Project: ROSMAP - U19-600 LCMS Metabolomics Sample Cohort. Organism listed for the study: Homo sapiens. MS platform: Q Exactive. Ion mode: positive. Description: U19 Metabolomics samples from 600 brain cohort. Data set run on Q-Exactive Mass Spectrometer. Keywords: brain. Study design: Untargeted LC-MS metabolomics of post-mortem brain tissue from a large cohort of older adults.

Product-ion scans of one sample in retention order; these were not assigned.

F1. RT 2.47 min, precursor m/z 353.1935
70.066 / 0.03
86.097 / 0.04
88.018 / 0.03
95.086 / 0.04
113.096 / 0.05
166.119 / 0.03
181.815 / 0.04
228.153 / 0.04
290.888 / 0.03
353.194 / 1.00

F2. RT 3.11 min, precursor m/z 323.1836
59.050 / 0.07
69.034 / 0.04
71.050 / 0.06
83.050 / 0.05
93.071 / 0.06
95.086 / 0.07
97.065 / 0.04
99.045 / 0.08
107.086 / 0.06
109.102 / 0.04
115.076 / 0.08
119.086 / 0.05
121.102 / 0.05
123.081 / 0.06
125.096 / 0.08
127.076 / 0.04
135.081 / 0.06
137.096 / 0.05
139.075 / 0.04
149.096 / 0.06
153.091 / 0.06
154.123 / 0.04
163.113 / 0.04
179.107 / 0.06
211.027 / 0.04
263.085 / 0.04
289.181 / 0.08
323.183 / 1.00

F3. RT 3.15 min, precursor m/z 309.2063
59.050 / 0.32
71.050 / 0.27
81.071 / 0.16
85.066 / 0.20
93.071 / 0.21
95.086 / 0.19
99.045 / 0.22
99.081 / 0.24
105.071 / 0.20
107.086 / 0.22
109.065 / 0.39
109.102 / 0.20
119.086 / 0.29
121.102 / 0.25
123.081 / 0.26
125.097 / 0.35
127.076 / 0.25
133.102 / 0.23
145.102 / 0.16
147.117 / 0.16
153.091 / 0.17
155.107 / 0.18
163.112 / 0.20
171.117 / 0.20
191.143 / 0.16
209.154 / 0.17
291.196 / 0.18
309.204 / 1.00

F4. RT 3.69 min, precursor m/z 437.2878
53.940 / 0.06
90.977 / 0.07
130.927 / 0.06
174.788 / 0.08
437.287 / 1.00

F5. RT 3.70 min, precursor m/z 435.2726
149.024 / 0.06
259.317 / 0.06
435.271 / 1.00

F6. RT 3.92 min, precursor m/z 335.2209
67.055 / 0.05
80.949 / 0.19
90.977 / 0.10
93.070 / 0.07
95.086 / 0.09
107.086 / 0.07
111.081 / 0.06
124.079 / 0.06
133.102 / 0.08
177.060 / 0.06
297.242 / 0.06
315.196 / 0.06
325.396 / 0.08
335.219 / 1.00

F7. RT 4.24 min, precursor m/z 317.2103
64.010 / 0.04
90.977 / 0.06
97.065 / 0.06
101.060 / 0.07
103.872 / 0.05
113.060 / 0.09
153.128 / 0.07
159.077 / 0.05
256.264 / 0.14
306.076 / 0.05
317.209 / 1.00

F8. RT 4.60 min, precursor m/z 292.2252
53.925 / 0.04
66.985 / 0.04
67.055 / 0.05
69.071 / 0.05
75.939 / 0.05
80.949 / 0.06
81.071 / 0.08
83.086 / 0.05
90.977 / 0.06
91.055 / 0.05
93.070 / 0.10
95.049 / 0.04
133.101 / 0.05
135.117 / 0.07
135.841 / 0.05
142.115 / 0.05
145.102 / 0.05
149.097 / 0.06
157.050 / 0.06
161.132 / 0.05
223.816 / 0.04
238.236 / 0.05
268.777 / 0.05
275.201 / 0.12
292.225 / 1.00

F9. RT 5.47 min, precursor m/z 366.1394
57.071 / 0.02
71.086 / 0.01
85.102 / 0.01
89.060 / 0.02
90.977 / 0.01
195.123 / 0.01
349.294 / 0.01
366.140 / 1.00
